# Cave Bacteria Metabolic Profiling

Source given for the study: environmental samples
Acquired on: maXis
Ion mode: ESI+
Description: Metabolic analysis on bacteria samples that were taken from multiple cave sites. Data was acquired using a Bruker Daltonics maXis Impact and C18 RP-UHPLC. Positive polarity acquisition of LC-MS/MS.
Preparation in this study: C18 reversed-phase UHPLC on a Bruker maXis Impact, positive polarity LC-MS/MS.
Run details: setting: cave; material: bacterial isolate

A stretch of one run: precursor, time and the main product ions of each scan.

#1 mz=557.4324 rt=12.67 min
109.107:10
133.077:9
185.008:11
199.034:10
217.076:10
219.076:10
226.001:10
233.091:10
247.040:14
251.137:12
255.077:12
256.062:9
268.054:11
280.893:9
295.780:11
301.206:14
318.266:11
329.040:10
343.153:12
345.196:13
345.229:13
351.178:12
373.232:9
378.982:10
387.183:14
389.321:10
415.204:9
419.113:10
421.247:13
421.301:9
427.316:9
443.236:14
555.186:9
555.273:9
555.532:11
557.430:100

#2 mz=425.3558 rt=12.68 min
109.099:10
110.976:9
117.056:10
118.965:9
128.993:10
140.005:12
143.000:20
155.034:10
159.028:16
167.036:9
174.993:13
175.037:10
176.995:12
179.065:10
181.026:20
185.005:13
187.024:10
189.005:19
199.018:18
201.041:10
203.017:10
203.878:10
207.221:11
214.978:10
218.037:11
227.060:12
239.045:10
259.087:12
267.053:10
323.139:10
339.184:11
341.189:17
377.208:11
379.230:12
383.176:13
425.355:100

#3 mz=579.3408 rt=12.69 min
117.957:15
146.912:17
158.992:9
187.036:9
199.056:13
215.103:12
246.077:10
252.029:14
253.018:8
293.219:14
297.173:9
299.188:19
310.158:9
313.208:9
327.227:27
329.058:9
329.247:9
337.104:10
342.163:9
346.031:12
346.197:9
351.241:15
357.201:9
365.153:10
365.210:9
373.215:9
382.099:11
409.102:10
412.175:9
444.157:9
446.055:9
447.174:11
447.367:10
485.173:9
577.427:21
579.341:100

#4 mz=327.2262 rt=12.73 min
98.965:15
115.962:22
116.970:9
118.965:6
126.965:12
128.962:8
154.997:6
158.960:12
163.088:8
183.013:10
191.018:7
192.869:10
194.880:7
199.028:7
199.157:7
202.867:7
202.894:6
203.904:7
212.880:9
215.888:9
220.868:11
228.894:12
230.864:19
232.862:6
233.899:12
234.907:7
238.876:18
239.883:7
243.892:7
261.921:8
263.049:6
263.888:10
281.053:7
282.187:7
325.207:21
327.226:100

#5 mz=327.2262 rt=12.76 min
115.963:15
117.959:7
126.970:6
160.086:6
161.099:8
168.034:7
193.875:10
199.887:6
201.893:6
202.871:9
204.864:8
206.872:6
210.886:15
215.886:12
215.932:7
216.889:14
217.880:8
222.861:9
226.127:6
230.864:7
230.885:6
234.894:11
235.895:11
236.893:6
251.914:8
256.183:6
257.155:6
257.891:6
259.247:6
261.892:9
263.886:10
265.153:6
280.907:6
281.192:6
325.214:7
327.226:100

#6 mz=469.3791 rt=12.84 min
65.884:6
130.994:5
143.001:4
166.987:6
169.033:5
183.002:5
184.028:5
185.051:5
187.010:8
190.013:5
191.029:6
207.063:6
214.256:6
221.896:5
227.045:5
230.104:5
241.056:4
246.185:5
267.040:6
267.105:5
276.100:6
299.116:5
301.130:5
327.220:5
334.169:5
336.158:5
341.171:4
343.187:5
376.251:5
385.229:5
401.257:5
420.730:5
423.319:4
436.810:6
467.350:6
469.382:100

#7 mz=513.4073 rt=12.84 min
101.070:9
131.974:9
140.993:10
160.034:9
181.946:10
186.021:10
191.018:10
203.010:9
216.022:8
238.250:9
241.007:11
256.257:45
257.269:9
269.162:9
272.190:12
283.259:30
284.269:9
289.135:9
299.196:16
303.217:9
323.146:10
328.218:18
330.231:10
337.118:10
340.969:9
343.218:13
381.342:11
401.136:10
403.129:9
410.132:9
423.290:10
427.213:9
447.123:13
468.300:9
472.797:9
513.407:100

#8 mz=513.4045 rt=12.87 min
102.098:11
131.049:11
136.010:8
158.934:8
165.118:9
171.117:11
181.944:8
191.026:11
201.024:8
210.109:10
218.069:10
243.116:9
248.905:10
256.258:29
257.263:9
258.262:9
279.905:11
283.259:15
284.267:11
307.162:8
309.130:8
328.228:10
341.858:9
343.178:9
343.219:10
347.259:10
352.259:11
371.213:8
375.280:12
379.272:8
393.249:9
443.137:15
444.148:9
470.250:10
474.454:9
513.406:100

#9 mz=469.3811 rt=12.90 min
90.978:24
130.965:5
130.996:6
148.031:6
153.021:7
174.979:8
179.046:7
187.977:6
195.066:9
198.997:7
199.070:7
218.986:6
223.088:6
225.102:5
235.039:6
235.091:8
239.057:7
255.098:6
266.932:7
273.092:6
295.079:6
298.985:6
299.157:6
302.152:7
313.105:6
316.848:7
335.139:6
337.167:6
355.073:9
355.339:7
357.163:6
427.303:7
429.319:7
454.254:6
466.534:13
469.380:100

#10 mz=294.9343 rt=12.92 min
90.980:15
97.957:15
99.050:12
110.106:13
110.963:12
115.962:100
116.967:10
117.958:77
117.983:20
119.954:31
125.951:12
125.964:16
133.971:17
134.992:14
135.050:13
135.971:24
149.124:10
152.154:9
153.070:12
155.101:11
182.964:15
186.908:11
195.965:9
211.101:14
211.943:15
213.940:11
217.078:16
229.953:34
231.946:16
232.938:12
233.135:13
240.155:13
251.083:10
279.163:12
292.259:11
293.182:9

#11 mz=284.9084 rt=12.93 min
85.942:13
98.963:13
109.070:17
109.100:12
111.091:10
115.963:49
116.968:16
117.957:16
126.967:17
133.973:13
134.095:10
156.976:17
176.859:15
185.143:10
192.871:100
194.071:11
194.868:21
197.874:11
202.866:28
205.878:12
210.881:75
213.873:12
215.888:72
217.883:31
220.866:35
222.870:14
228.892:52
229.892:10
230.869:48
232.866:34
233.896:27
235.896:25
238.876:14
241.155:14
245.887:16
246.874:11

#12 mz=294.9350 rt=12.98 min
97.894:6
102.132:9
115.963:100
116.972:9
117.069:6
117.894:6
117.959:66
118.963:8
119.954:56
120.961:8
121.953:6
133.969:7
135.929:9
137.097:7
143.087:10
158.964:8
161.018:6
165.066:9
189.006:6
195.091:8
204.094:8
205.100:7
211.947:17
213.015:7
213.941:7
229.955:17
234.217:7
237.082:6
237.137:5
246.100:6
247.966:16
251.102:7
266.160:7
279.180:11
293.184:7
293.221:8

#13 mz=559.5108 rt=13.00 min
120.948:12
162.049:7
176.030:9
207.000:7
209.965:8
216.940:8
217.081:7
232.047:10
233.068:14
234.077:9
255.056:9
258.287:7
258.901:7
278.964:7
279.137:7
282.945:7
289.114:8
294.963:8
321.130:9
321.173:8
321.237:8
327.224:12
328.841:8
335.831:10
373.095:10
373.221:8
385.132:9
393.296:8
448.974:8
464.222:7
490.062:9
515.158:11
517.448:8
556.492:8
557.432:91
559.508:100

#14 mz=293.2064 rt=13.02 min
107.082:10
110.075:7
115.963:100
116.972:10
117.959:43
118.962:6
119.952:15
129.966:8
133.972:7
135.973:10
137.127:8
150.116:7
158.096:6
158.881:8
158.966:7
185.966:7
187.983:6
197.956:10
203.841:6
210.093:9
211.948:6
212.119:7
213.935:6
213.956:6
226.135:8
229.954:18
230.949:8
231.948:7
237.128:8
247.212:8
247.959:15
254.278:10
255.115:14
291.169:8
291.193:6
291.220:7

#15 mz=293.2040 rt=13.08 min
90.978:11
98.963:8
115.963:100
116.970:15
117.960:48
119.953:9
123.086:15
125.079:10
126.965:10
133.971:7
135.973:11
137.069:12
151.980:12
156.985:9
158.964:8
164.964:7
187.074:13
189.099:8
192.976:7
209.954:7
211.946:27
212.951:10
213.936:7
222.195:9
229.960:27
236.088:8
236.119:9
238.213:9
248.968:9
249.950:10
254.182:7
254.278:8
274.148:7
290.281:8
291.217:9
291.264:8

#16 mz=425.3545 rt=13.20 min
95.048:9
130.995:10
131.026:10
133.001:9
142.080:9
145.014:9
152.999:14
156.983:9
159.985:9
165.048:9
169.026:10
170.992:13
171.026:13
174.998:11
181.028:9
184.984:9
188.998:16
189.017:9
191.000:15
195.059:14
199.025:14
201.023:14
201.089:10
203.022:11
203.061:9
213.035:9
256.078:9
257.103:10
276.149:9
281.189:9
298.201:9
301.137:9
341.176:10
360.208:10
379.225:9
425.355:100

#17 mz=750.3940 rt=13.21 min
163.911:5
177.041:4
190.040:5
221.120:4
234.007:5
249.112:5
291.228:5
301.230:5
315.175:5
327.225:5
353.151:4
373.231:4
420.464:5
421.953:5
459.062:4
470.068:5
473.145:5
489.213:5
518.923:6
555.376:5
577.315:6
611.499:6
653.309:4
693.354:5
695.337:10
709.371:100
709.574:4
710.375:43
711.371:52
711.594:5
712.376:20
713.070:6
713.382:5
714.897:5
748.485:5
748.530:5

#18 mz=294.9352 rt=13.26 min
98.963:9
115.962:100
116.972:10
117.958:58
118.966:7
119.955:15
120.959:11
126.963:15
128.959:13
133.070:7
133.971:9
135.973:8
145.973:8
153.986:12
155.081:10
158.966:9
171.117:10
185.966:24
191.031:9
197.955:8
211.946:16
212.081:9
212.951:7
213.942:10
215.137:7
227.146:8
229.955:21
231.953:8
231.983:9
235.844:9
238.142:11
247.965:9
255.197:9
269.189:8
278.121:7
281.149:7

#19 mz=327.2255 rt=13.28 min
83.089:7
108.877:5
115.963:10
119.079:5
133.972:5
139.991:6
147.056:6
161.096:5
179.107:5
194.873:9
200.030:5
204.859:6
207.120:5
210.181:5
210.879:11
215.887:9
220.866:5
222.858:9
228.891:7
230.859:8
231.865:7
232.876:8
233.896:8
233.949:5
235.891:8
238.882:7
240.871:8
241.877:6
243.886:6
245.870:6
257.150:5
262.901:5
263.890:6
265.148:5
325.208:22
327.225:100

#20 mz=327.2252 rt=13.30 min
115.963:10
116.968:12
117.963:5
118.967:8
130.081:5
131.101:6
131.858:5
156.972:5
158.180:5
158.959:11
174.997:6
185.134:6
192.872:12
193.874:6
205.871:6
210.878:7
215.886:11
217.885:14
218.879:7
220.865:9
224.878:5
227.152:6
228.897:5
230.863:8
230.889:9
233.897:10
238.876:6
243.883:16
245.873:8
251.909:7
253.905:6
261.889:5
265.042:5
310.336:5
325.207:19
327.223:100

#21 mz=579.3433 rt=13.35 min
90.987:8
147.910:8
155.961:11
172.986:8
183.067:10
184.980:9
210.988:11
251.124:11
255.062:11
271.118:9
273.098:8
274.091:8
277.223:11
300.202:11
301.132:11
304.256:8
305.088:9
326.218:11
327.224:15
329.241:8
338.169:8
343.229:9
355.178:10
373.230:10
409.185:8
413.082:8
429.314:8
443.146:10
465.151:9
509.255:8
533.229:8
533.343:10
540.288:12
576.517:8
577.477:8
579.342:100

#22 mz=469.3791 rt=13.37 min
120.079:6
121.953:6
152.998:5
165.017:6
173.072:7
174.993:5
181.054:7
183.042:6
195.999:6
197.064:7
200.238:6
215.041:6
245.093:6
247.098:6
255.095:6
259.076:6
261.105:5
264.030:5
283.068:6
298.355:5
300.123:7
315.192:6
324.074:6
329.197:5
335.150:5
337.134:7
339.184:6
343.215:6
355.144:5
356.160:7
375.253:7
410.046:5
466.343:5
467.376:10
467.528:9
469.379:100

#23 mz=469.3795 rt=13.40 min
141.070:7
153.019:7
158.991:5
169.030:8
172.990:8
174.985:6
182.048:5
185.011:5
193.000:6
201.021:5
202.990:5
214.252:5
222.188:6
225.051:10
237.045:5
241.046:5
257.094:7
261.102:5
269.096:5
273.151:5
287.199:7
301.129:6
301.218:7
309.153:5
315.187:7
357.162:5
360.226:6
379.112:6
413.216:5
421.328:7
422.267:6
425.258:5
434.403:6
467.219:5
467.527:13
469.379:100

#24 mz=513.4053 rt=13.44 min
95.088:7
101.971:8
102.094:9
121.064:8
140.071:9
176.066:7
177.041:6
192.970:6
197.787:8
229.043:6
229.167:8
244.835:6
256.258:35
274.269:8
275.287:9
277.137:8
283.257:42
291.131:7
295.086:7
299.170:7
303.223:7
311.296:7
318.992:8
326.071:8
328.234:9
331.213:8
343.213:18
371.254:6
373.237:7
374.190:6
377.152:9
378.103:6
401.255:6
406.223:7
431.347:6
513.406:100

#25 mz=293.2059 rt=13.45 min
109.103:9
115.964:100
116.971:7
117.959:67
125.954:8
126.965:6
133.972:7
135.968:6
144.099:4
150.121:7
156.983:6
158.959:7
174.099:5
195.955:5
209.179:8
211.944:5
216.890:8
219.221:6
223.105:6
229.954:7
238.126:9
245.131:8
247.959:7
249.956:5
254.284:14
291.268:6

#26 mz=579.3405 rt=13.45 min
125.095:11
135.077:10
162.905:10
166.092:12
176.064:10
177.139:8
183.093:14
184.008:10
187.980:9
201.997:10
208.943:12
213.023:9
214.083:9
227.090:10
255.048:9
263.972:9
266.156:9
270.140:8
281.051:8
301.142:9
308.092:9
327.224:13
328.226:10
341.210:11
343.232:8
350.008:10
373.175:8
374.236:8
382.222:9
391.016:13
395.229:10
412.271:9
451.327:11
534.358:8
577.340:9
579.343:100

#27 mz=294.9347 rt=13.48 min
76.933:8
98.104:17
99.044:10
109.097:11
115.895:10
115.963:100
116.966:10
117.959:67
119.953:15
120.081:8
120.959:13
125.059:9
126.960:9
153.934:11
158.965:18
166.994:11
179.078:9
185.968:9
195.049:9
211.035:9
211.942:10
213.940:10
224.973:10
226.117:9
226.209:9
229.947:8
239.143:10
247.145:11
253.112:9
254.281:14
281.229:11
293.095:10
293.132:9
293.173:9
293.199:9
293.279:8

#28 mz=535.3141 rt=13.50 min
107.084:11
135.132:12
139.035:11
140.064:9
158.961:20
175.031:10
182.083:10
184.969:12
190.046:13
197.075:12
204.076:10
205.017:10
233.079:10
233.110:10
234.074:11
242.957:11
256.259:12
277.210:10
295.913:10
297.008:11
299.070:12
319.219:9
341.988:11
344.213:10
353.995:9
375.144:14
381.799:17
398.186:10
401.190:12
408.779:10
410.170:11
415.805:10
442.799:10
445.883:11
469.258:12
535.314:100

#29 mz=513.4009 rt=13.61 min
102.109:9
142.025:7
164.923:7
184.975:8
208.877:7
211.768:8
215.114:8
215.785:7
236.060:7
255.086:8
256.259:31
257.261:8
273.989:9
274.265:12
275.282:9
283.260:19
295.864:10
299.155:7
314.203:8
322.127:7
327.216:14
333.096:9
341.191:7
356.283:7
368.329:7
381.162:7
400.052:7
401.158:9
431.057:8
431.243:7
443.141:8
487.139:9
489.260:8
495.391:8
511.297:8
513.407:100

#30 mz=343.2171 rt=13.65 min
105.032:13
133.097:11
140.068:9
145.097:8
150.096:22
160.028:9
170.997:9
172.975:11
175.018:10
176.066:18
176.919:13
177.989:12
178.084:8
184.116:10
187.027:8
187.141:10
213.124:11
213.871:11
214.179:9
216.179:12
220.866:10
226.092:8
231.178:8
233.898:13
239.093:10
246.109:14
257.220:9
261.140:8
285.220:15
286.214:9
299.192:17
303.126:8
341.171:10
341.249:9
341.345:10
343.220:100

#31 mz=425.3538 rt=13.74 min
90.974:9
116.981:13
117.954:10
130.996:12
132.994:11
153.018:13
155.003:9
156.980:10
159.076:12
164.989:9
168.010:10
174.987:17
176.989:10
182.026:9
189.017:12
197.066:9
199.028:15
200.994:9
206.014:9
213.042:10
215.134:9
221.070:9
237.124:9
245.065:12
271.120:9
275.240:10
281.171:10
283.107:9
288.059:9
313.195:11
357.195:11
359.140:10
359.200:12
378.256:9
379.328:12
425.354:100

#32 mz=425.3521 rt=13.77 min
126.966:11
127.110:13
142.024:10
156.885:10
156.982:13
159.000:12
167.034:11
170.997:12
173.014:20
176.982:11
181.055:15
183.068:11
185.091:11
187.067:14
189.004:12
194.985:10
198.998:14
199.026:16
205.082:12
209.075:11
213.020:10
223.220:10
236.084:14
241.042:11
245.074:14
253.076:11
262.987:10
267.087:11
269.118:12
311.158:11
343.939:10
353.123:11
361.192:10
378.136:11
423.228:11
425.354:100

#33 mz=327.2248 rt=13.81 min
98.963:5
115.964:9
118.968:4
133.978:4
143.005:4
149.022:5
158.067:4
158.964:4
175.115:5
186.224:5
187.870:4
192.871:10
210.879:7
212.875:13
215.883:14
216.885:9
217.887:7
218.080:5
218.881:7
220.868:9
220.910:5
228.891:7
233.896:8
234.899:5
235.893:7
237.887:5
238.884:6
239.875:5
243.883:7
257.284:5
262.897:4
265.900:4
283.201:5
325.178:8
325.208:11
327.224:100

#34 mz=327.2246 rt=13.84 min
76.933:5
80.043:4
91.050:4
115.963:9
116.973:8
117.980:4
118.969:9
148.111:5
151.038:4
154.976:4
158.964:4
192.876:5
195.866:4
204.863:4
210.882:13
213.165:4
215.888:15
217.878:4
222.867:5
228.895:6
230.868:7
232.864:7
233.897:15
235.890:6
238.874:11
239.870:4
240.871:7
243.884:9
244.886:6
251.906:7
255.225:5
261.893:9
262.907:5
287.217:4
325.213:17
327.225:100

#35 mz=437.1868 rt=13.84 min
88.113:9
109.098:11
132.104:13
135.972:10
141.063:9
198.809:9
209.081:10
221.046:10
226.039:10
229.064:12
236.999:12
242.295:11
255.063:18
267.081:9
293.013:9
295.089:9
298.149:9
301.150:12
303.105:13
305.122:9
313.156:12
315.155:10
321.139:9
325.204:13
326.214:9
326.253:10
327.225:16
339.182:10
363.080:9
371.204:9
394.233:9
417.213:11
435.086:9
435.235:11
435.267:9
437.187:100

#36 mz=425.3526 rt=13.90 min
118.964:8
124.990:7
141.018:7
147.005:7
158.035:7
160.033:7
162.988:9
170.991:7
172.017:7
172.988:11
173.017:7
174.987:9
175.987:8
178.992:7
185.011:7
191.003:7
198.011:7
199.022:7
205.028:7
207.057:7
217.077:7
219.020:7
221.090:7
273.131:8
287.149:7
294.283:6
338.337:6
349.097:7
355.143:8
360.986:7
361.162:7
361.202:9
383.295:7
423.266:7
423.841:8
425.356:100

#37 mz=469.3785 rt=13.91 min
95.055:7
165.050:9
167.030:6
170.989:14
176.998:7
189.011:13
214.004:7
242.075:7
259.092:7
262.929:6
284.159:7
295.089:7
299.159:7
301.146:8
301.209:8
309.142:7
313.136:6
314.982:7
315.191:13
321.228:7
329.164:6
347.167:7
349.127:6
354.181:7
357.116:6
357.231:6
361.196:6
362.134:7
365.200:7
373.021:6
384.183:6
423.035:6
466.521:9
467.253:6
467.527:13
469.377:100

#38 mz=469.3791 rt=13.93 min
101.066:8
140.071:8
147.002:7
151.008:6
152.007:7
153.983:6
167.038:6
168.021:7
169.038:6
174.998:7
181.001:8
184.980:6
187.000:6
189.011:10
199.019:9
203.027:9
214.249:6
226.054:6
242.307:6
243.990:7
280.086:6
311.148:6
327.166:6
327.206:6
331.249:6
335.014:8
337.168:7
353.239:8
355.272:7
361.181:6
375.249:8
426.259:6
449.230:6
466.530:11
467.529:8
469.379:100

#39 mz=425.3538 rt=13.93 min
115.963:10
126.964:11
132.988:10
140.092:11
145.014:9
155.016:8
157.030:10
158.976:10
158.995:16
169.078:10
170.994:15
171.994:10
173.004:8
174.012:9
175.002:12
181.054:9
185.014:9
189.005:13
191.022:11
225.098:12
257.211:12
267.074:8
281.105:8
288.158:9
289.134:8
291.053:9
311.169:9
333.147:14
338.180:9
359.206:12
377.204:9
382.043:8
383.163:8
423.123:9
423.231:15
425.352:100
